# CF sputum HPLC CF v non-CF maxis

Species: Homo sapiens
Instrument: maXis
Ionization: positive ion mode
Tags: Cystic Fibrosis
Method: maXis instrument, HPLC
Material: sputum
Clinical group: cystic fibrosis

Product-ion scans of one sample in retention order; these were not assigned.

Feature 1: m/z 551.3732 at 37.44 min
VERY STRONG [over 60%] at m/z 184.0728 104.1072.
MEDIUM [5 to 25%] at m/z 185.0826 491.2490 463.2506 258.1095 167.9760 194.0604 199.0243 534.0616 98.1017 158.9733 194.1268 465.2511 105.1066 146.9831 186.0358 200.9530 268.2917 339.1686 270.2700 276.9344 328.1617 376.3813 377.3114 377.3913 453.9608 473.2875 491.3190 532.9687 547.1943 164.0101 215.0889 346.2380 226.9492 532.3653.

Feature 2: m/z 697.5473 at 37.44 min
VERY STRONG [over 60%] at m/z 514.4589 638.4515 337.2730.
STRONG [25 to 60%] at m/z 146.9812 226.9495 184.0725 364.2643 515.4639 639.4600.
MEDIUM [5 to 25%] at m/z 338.2740 362.9214 559.5015 694.4679 516.4692 560.5101 313.2683 245.2317 95.0854 407.1477 510.8104 324.0903 127.1466 175.1419 307.2951 337.0009 96.9923 165.0923 327.8700 363.9503 417.2709 553.5366 640.4577 105.0699 149.1313 186.0765 261.2565.

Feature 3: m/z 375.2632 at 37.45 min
VERY STRONG [over 60%] at m/z 249.1058.
STRONG [25 to 60%] at m/z 157.0622.
MEDIUM [5 to 25%] at m/z 250.1074 264.0555 156.0738 184.0777 188.0724 142.1332 242.0768 111.0440 159.0414 199.1140 171.0816 289.1349.

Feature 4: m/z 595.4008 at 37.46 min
VERY STRONG [over 60%] at m/z 592.4820 104.1078.
STRONG [25 to 60%] at m/z 226.9502 158.9639 135.0052 264.2687 214.9008 227.9457 351.1203 592.6186 205.1342 297.2849 173.0773 200.9473 593.6031 592.4492 311.2899.

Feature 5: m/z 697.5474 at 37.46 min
VERY STRONG [over 60%] at m/z 638.4488 514.4623 337.2720.
STRONG [25 to 60%] at m/z 515.4673 639.4544 338.2748.
MEDIUM [5 to 25%] at m/z 146.9818 184.0733 226.9486 640.4546 694.4849 492.4697 280.2693 375.2480 359.0249 553.5326 263.2354 151.1092 336.9460 641.4627 146.9325 180.0432 311.2949 511.3990 108.0911 121.1001 313.2095 319.2693 339.2746 339.3113 343.2338 370.2543 474.4688 517.3870 123.1191 155.1413.

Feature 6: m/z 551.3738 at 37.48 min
VERY STRONG [over 60%] at m/z 184.0725.
STRONG [25 to 60%] at m/z 104.1068.
MEDIUM [5 to 25%] at m/z 226.9503 128.9553 345.2331 491.2478 112.0414 125.0947 164.0109 549.2470 220.0903 257.0342 120.9667 264.9156 346.2509 105.1131 156.0763 158.9689 264.2623 462.4293 540.2774 548.3934 137.1342 186.0819 346.1942 367.3069 80.0800 227.1270 275.2759 287.1542 489.0916 549.0234 549.8016 124.9990 185.0796 532.3702.

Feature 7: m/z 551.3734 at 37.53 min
VERY STRONG [over 60%] at m/z 184.0730.
STRONG [25 to 60%] at m/z 104.1065.
MEDIUM [5 to 25%] at m/z 185.0767 125.0017 533.3880 532.3839 269.2466 367.3210 491.2500 526.0742 155.0943 170.0799 186.0831 124.9413 167.0727 327.2438 426.3640 549.3870 199.1196 111.0419 158.9657 258.1088 265.9689 270.2851 298.3073 375.2442 532.3491 540.3606 164.0134 198.9770 297.2506 387.2858 510.2711.
WEAK [up to 5%] at m/z 226.9501 376.3832.

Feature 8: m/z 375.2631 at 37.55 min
VERY STRONG [over 60%] at m/z 249.1083.
STRONG [25 to 60%] at m/z 111.0420.
MEDIUM [5 to 25%] at m/z 159.0394 289.1386 171.0763 248.1004 351.2323 223.1508 192.9569 241.0819 199.1072 250.1140 303.1515 290.1474.

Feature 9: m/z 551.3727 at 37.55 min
VERY STRONG [over 60%] at m/z 184.0740 104.1066.
MEDIUM [5 to 25%] at m/z 533.3945 367.3171 491.2499 270.2831 198.9794 164.0084 270.1805 375.2367 237.1377 130.9839 142.0598 264.2592 385.2776 532.3753 226.9547 240.0960 540.2269 549.3109 129.9870 135.0053 287.1516 343.2267 376.2580 425.2107 463.2122 111.0441 283.2767 298.2491 532.9138 538.2463 158.9669 185.0745 345.2400.
WEAK [up to 5%] at m/z 167.9724.

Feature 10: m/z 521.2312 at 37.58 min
VERY STRONG [over 60%] at m/z 177.0913.
MEDIUM [5 to 25%] at m/z 178.0932 105.0324 378.2002 518.3714 399.1806 179.1001 177.1261 106.0361 123.0426 158.9615 175.1235 185.9925 164.0031 226.9489 290.2079 368.3823 129.9982 277.1429 384.2557 519.5783 270.2360 318.1691 400.1931 463.2076 343.2209 519.3248.
WEAK [up to 5%] at m/z 519.3834.

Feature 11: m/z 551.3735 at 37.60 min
VERY STRONG [over 60%] at m/z 184.0737.
STRONG [25 to 60%] at m/z 104.1073.
MEDIUM [5 to 25%] at m/z 258.1026 226.9529 367.3066 311.2894 181.0263 549.3202.
WEAK [up to 5%] at m/z 331.2085 105.1110 491.2527 215.0874 419.3366 155.0077 274.1458 153.0510 156.0764 158.0697 533.4325 186.0782 270.3308 532.3697 270.2826 380.0041 466.0449 549.4384 119.0871 167.9786 175.1078 198.9794 232.1796 327.2332 549.2567 185.0764.

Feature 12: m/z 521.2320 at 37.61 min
VERY STRONG [over 60%] at m/z 177.0914.
STRONG [25 to 60%] at m/z 105.0337.
MEDIUM [5 to 25%] at m/z 399.1763 178.0942 377.1964 343.2230 345.1240 179.0957 459.2350 265.2635 223.0735 253.2679 264.2689 224.0648 321.2583 352.3920 519.4062 123.0420 173.0199 133.1005 158.9642 184.0711 350.3796 366.9147 518.3621 120.9624 137.0178 161.1313 182.1569 224.8915 378.2041 414.1660 479.2186 483.3446.
WEAK [up to 5%] at m/z 519.3425 361.2653.

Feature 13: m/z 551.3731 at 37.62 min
VERY STRONG [over 60%] at m/z 184.0736.
STRONG [25 to 60%] at m/z 104.1075.
MEDIUM [5 to 25%] at m/z 185.0770 158.9608 167.9781 165.1664 491.2541 532.3846 198.9654 548.3949 258.1159 368.3289.
WEAK [up to 5%] at m/z 117.9594 541.4428 215.0874 259.1092 376.3890 535.5560 125.0014 127.0413 206.1265 214.2543 284.2576 395.3916 67.9744 162.0386 171.0590 226.9564 230.9241 295.3036 402.8666 432.3168 533.3865 544.5746 549.3350 105.1096.

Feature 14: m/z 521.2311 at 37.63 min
VERY STRONG [over 60%] at m/z 177.0916.
STRONG [25 to 60%] at m/z 399.1745.
MEDIUM [5 to 25%] at m/z 345.1357 178.0956 346.1359 125.0503 123.0457 377.1957 270.3145 298.3109 265.2653 462.3482 284.2576 519.3327 131.0863 455.7714 149.1264 223.0587 316.1925 405.3045 479.1924 481.2366 105.0315 139.0359 184.0778 189.1646 197.0770 205.0802 299.0633 311.2704 340.3047 400.1862 519.6599 339.2934 226.9594 519.3812.

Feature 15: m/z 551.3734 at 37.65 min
VERY STRONG [over 60%] at m/z 184.0717.
STRONG [25 to 60%] at m/z 104.1070.
MEDIUM [5 to 25%] at m/z 185.0802 367.3251 491.2474.
WEAK [up to 5%] at m/z 158.8529 244.1257 105.1087 129.0795 270.2522 299.1010 127.0344 368.3254 108.0559 134.0828 163.0244 158.9736 220.1286 227.1330 269.2432 270.1378 296.2881 297.2540 394.4195 432.7010 451.2747 473.3088 549.3391 124.9967 170.0877 258.1167 532.3782.

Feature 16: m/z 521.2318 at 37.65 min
VERY STRONG [over 60%] at m/z 177.0913.
MEDIUM [5 to 25%] at m/z 399.1787 105.0334 123.0441 178.0928 377.1900 168.0480 226.1094 158.9581 151.0847 223.0734 184.0684 226.9502 311.2843 378.2193 450.3502 106.0386 385.2773 400.1795 401.2160 110.1053 299.0664 483.3617 516.6546 519.3312 195.0030 345.1407 463.2333 518.3732.

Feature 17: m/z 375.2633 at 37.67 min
VERY STRONG [over 60%] at m/z 249.1089.
STRONG [25 to 60%] at m/z 111.0398 289.1382 171.0791.
MEDIUM [5 to 25%] at m/z 185.0934 187.0703 251.2816 159.0736 361.2963 332.1751 127.0348 155.0689 356.3365 199.1252 249.1463 256.2189 258.7615 372.3730 156.0713 250.1065.

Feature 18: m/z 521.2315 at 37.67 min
VERY STRONG [over 60%] at m/z 177.0913.
MEDIUM [5 to 25%] at m/z 178.0931 399.1767 345.1292 105.0337.
WEAK [up to 5%] at m/z 377.1916 253.2932 179.0895.

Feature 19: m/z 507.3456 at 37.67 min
VERY STRONG [over 60%] at m/z 367.3225 200.9501 178.0890 368.3161.
STRONG [25 to 60%] at m/z 449.2439 227.1211 264.2688 288.1624 403.7689 260.1225 121.1023 191.1440 200.0999 381.1958 123.1169 171.0605 184.0753 253.1413 260.1609 79.8880 98.0367 142.0574 177.0869 336.3244 443.3782 158.9657 195.0004 199.1000 321.1798 403.8568 447.3052 341.2949 155.0683.

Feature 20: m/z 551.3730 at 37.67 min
VERY STRONG [over 60%] at m/z 184.0733.
STRONG [25 to 60%] at m/z 104.1068.
MEDIUM [5 to 25%] at m/z 185.0757 367.3199 258.1120 549.4081 165.0054 491.2609 200.1011 158.9650 532.3755 71.9264 156.0785 180.1366 199.0944 222.1243 323.1425 257.1936.
WEAK [up to 5%] at m/z 103.8832 283.2328 311.3055 466.2465 105.1056 135.1208 179.1055 182.0495 199.0243 283.1725 120.9700 481.2554 376.3953 548.3701 533.3694.

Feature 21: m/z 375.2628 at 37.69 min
VERY STRONG [over 60%] at m/z 249.1102.
STRONG [25 to 60%] at m/z 248.1017 250.1087 127.0335.
MEDIUM [5 to 25%] at m/z 370.8669 187.0814 289.1386 171.0800 191.0644 156.0789 317.1735 370.7636 135.0862 177.0891 185.0928 315.1974 319.1807 343.6689 255.2316.

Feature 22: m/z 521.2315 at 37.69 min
VERY STRONG [over 60%] at m/z 177.0909.
MEDIUM [5 to 25%] at m/z 178.0943 399.1796 105.0335 377.1959 400.1802 345.1319.
WEAK [up to 5%] at m/z 123.0466 518.3511 519.3668.

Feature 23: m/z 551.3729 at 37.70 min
VERY STRONG [over 60%] at m/z 184.0736.
STRONG [25 to 60%] at m/z 104.1078.
MEDIUM [5 to 25%] at m/z 198.9739 270.2754 226.9518 296.0797 185.0779 267.2605 345.2481 532.3759 120.0785 258.1266 538.5370 258.0996 367.3354 173.1324 363.2870 473.3007.
WEAK [up to 5%] at m/z 141.0664 216.9869 227.9519 293.2063 311.2951 531.3885 106.1119 124.9970 167.9761 184.9781 199.0357 313.2907 120.9668 549.3543.

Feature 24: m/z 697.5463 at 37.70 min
VERY STRONG [over 60%] at m/z 638.4520 514.4594 337.2746.
STRONG [25 to 60%] at m/z 639.4584 515.4592 226.9494.
MEDIUM [5 to 25%] at m/z 146.9828 184.0735 375.2493 338.2790 266.2846 362.9235 695.4733 516.4670 694.4705 339.2860 427.2680 158.9686 218.9388 393.2835 517.4598 521.5154 559.5135 224.0665 389.3664 438.2964 561.1083 694.5221 121.1024 181.1628 91.0479 151.1484 165.0004 227.1212 264.2270 280.2529.

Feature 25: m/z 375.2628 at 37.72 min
VERY STRONG [over 60%] at m/z 249.1083.
STRONG [25 to 60%] at m/z 304.1630 171.1032 111.0398 157.0616 187.0756 142.0599 190.1586 250.1957 127.0376 185.0921 283.0423.
MEDIUM [5 to 25%] at m/z 289.1446.

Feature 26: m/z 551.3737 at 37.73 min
VERY STRONG [over 60%] at m/z 184.0735.
STRONG [25 to 60%] at m/z 104.1074.
MEDIUM [5 to 25%] at m/z 345.2365 258.1097 331.1761 473.3051 226.9576 135.1163 532.3879 186.0893 274.1295 105.1038 111.0462 377.2731 425.2117 120.9637 129.0526 142.0599 146.9832 164.0161 198.9717 309.2710 378.3976 137.0970 176.9939 371.3228 167.1423 185.0757 199.0328 368.3232 392.8737 548.3813.
WEAK [up to 5%] at m/z 549.3833 367.3231.

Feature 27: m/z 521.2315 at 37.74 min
VERY STRONG [over 60%] at m/z 177.0911.
MEDIUM [5 to 25%] at m/z 105.0338 399.1799 345.1303 178.0946 377.1954 123.0437.
WEAK [up to 5%] at m/z 400.1809.

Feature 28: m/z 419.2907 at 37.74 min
VERY STRONG [over 60%] at m/z 293.1356.
MEDIUM [5 to 25%] at m/z 142.0602 171.0634 294.1401 111.0400 333.1648 112.0509 127.0355 263.1360 199.0958 200.1142 253.1638 178.1226 179.0152 333.2199 184.0834 394.9612 58.9250 326.2273 106.0423 172.0642 399.4545 155.0678 156.0769 321.1429 187.0714.

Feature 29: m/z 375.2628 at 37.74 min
VERY STRONG [over 60%] at m/z 249.1096.
STRONG [25 to 60%] at m/z 111.0383 250.1138 98.0329 171.0851 289.1353 132.9757 155.0725 112.0479 349.9558 138.0882 248.1039 336.1478 127.0359.

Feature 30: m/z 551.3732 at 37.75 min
VERY STRONG [over 60%] at m/z 184.0730.
STRONG [25 to 60%] at m/z 104.1076.
MEDIUM [5 to 25%] at m/z 346.2391 532.3728 367.3250 268.2757 185.0855 186.0794 270.2782 533.3904 147.0821 199.0497 234.9905 105.1108 120.9669 181.1576 549.3410 230.0792 345.2373 375.2717 495.0504 508.4233 461.2635.

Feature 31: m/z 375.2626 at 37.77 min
VERY STRONG [over 60%] at m/z 249.1071.
STRONG [25 to 60%] at m/z 185.0951 159.0462 177.1025 215.0643 171.0929 187.0788.
MEDIUM [5 to 25%] at m/z 113.0434 171.0732 373.2817 283.2552.

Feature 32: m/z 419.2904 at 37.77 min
VERY STRONG [over 60%] at m/z 293.1364.
MEDIUM [5 to 25%] at m/z 155.0669 142.0609 333.1691 417.3138 152.0150 173.0828 127.0324 136.9970 159.1164 178.1013 231.0996 333.2018 135.0031 295.1536 346.0578 371.3306 112.0184 188.0754 321.1482 185.0905 199.0972.

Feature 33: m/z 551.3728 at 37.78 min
VERY STRONG [over 60%] at m/z 184.0720.
STRONG [25 to 60%] at m/z 104.1069.
MEDIUM [5 to 25%] at m/z 312.2866 367.3241 298.3077 183.1028 295.1126 428.2757 105.1088 270.2766 397.4187 125.0015 220.2263 325.2083 351.1954 411.2866 549.2790 205.9840 235.1459 286.0305 309.2886 407.1321 185.0744.
WEAK [up to 5%] at m/z 271.1638 491.2471.

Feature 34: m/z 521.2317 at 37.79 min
VERY STRONG [over 60%] at m/z 177.0908.
MEDIUM [5 to 25%] at m/z 178.0943 105.0344 399.1793 377.1928 345.1353 123.0457.

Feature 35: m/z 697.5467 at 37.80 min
VERY STRONG [over 60%] at m/z 638.4487 514.4606 337.2753.
STRONG [25 to 60%] at m/z 184.0725 639.4536 515.4684.
MEDIUM [5 to 25%] at m/z 338.2768 146.9829 375.2491 327.2299 364.2623 109.1017 640.4514 279.2673 339.2899 397.0185 226.9509 362.9261 516.4577 695.4658 294.9495 236.1286 350.1752 397.2720 379.2026 556.3247 560.5060 694.4694 349.1771 535.5059 642.4963 243.9552 244.1696 266.2832 449.3431 471.2746.

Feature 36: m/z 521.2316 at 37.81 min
VERY STRONG [over 60%] at m/z 177.0911.
MEDIUM [5 to 25%] at m/z 399.1775 105.0334 178.0935 377.1900 345.1261.
WEAK [up to 5%] at m/z 400.1695 379.1986 223.0677 264.2580 285.2642 149.1411 292.1282 445.2728 462.6521 197.0827 201.1110 284.2745 350.1863 194.9561 346.1391 378.2004 120.9647 123.0436 128.0675 207.1297 283.1360 347.1274 350.2533 428.9341.

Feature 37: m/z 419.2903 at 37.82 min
VERY STRONG [over 60%] at m/z 293.1321.
STRONG [25 to 60%] at m/z 294.1402.
MEDIUM [5 to 25%] at m/z 322.1607 128.0450 187.0678 173.0827 108.0871 185.0746 349.1729 199.0945 361.2173 74.9332 138.0508 200.1001 142.0624 171.0642 184.0743 347.1837 416.2905 417.2506.

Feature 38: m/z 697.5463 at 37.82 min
VERY STRONG [over 60%] at m/z 638.4508 514.4590.
STRONG [25 to 60%] at m/z 146.9818 337.2734 639.4587 184.0730.
MEDIUM [5 to 25%] at m/z 515.4639 364.2691 226.9548 640.4777 338.2719 559.5117 279.2707 694.4884 362.9282 104.1042 492.4699 313.2978 588.6637 409.1482 423.8722 562.2346 117.0694 183.0624 189.1620 280.2803 287.1578 495.2133 365.2638 511.4670 261.2365 266.2929 313.2697 339.2861 375.2618 510.3031.

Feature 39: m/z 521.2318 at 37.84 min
VERY STRONG [over 60%] at m/z 177.0919.
MEDIUM [5 to 25%] at m/z 178.0956 399.1751 184.0766 105.0354 345.1292 518.3720 377.1900 179.0869 123.0435 365.2448 489.5667 135.0815 177.1208 135.0007 417.2953 519.3351 253.0623 479.2054 350.3684 380.2133 383.1887 339.2918 378.1940.

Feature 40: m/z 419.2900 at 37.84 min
VERY STRONG [over 60%] at m/z 293.1365.
STRONG [25 to 60%] at m/z 349.1711 142.0591.
MEDIUM [5 to 25%] at m/z 371.3225 184.0778 155.0695 304.1907 127.0369 366.8461 111.0378 112.0477 173.1323 199.0916 292.1241 187.0677 200.0984.
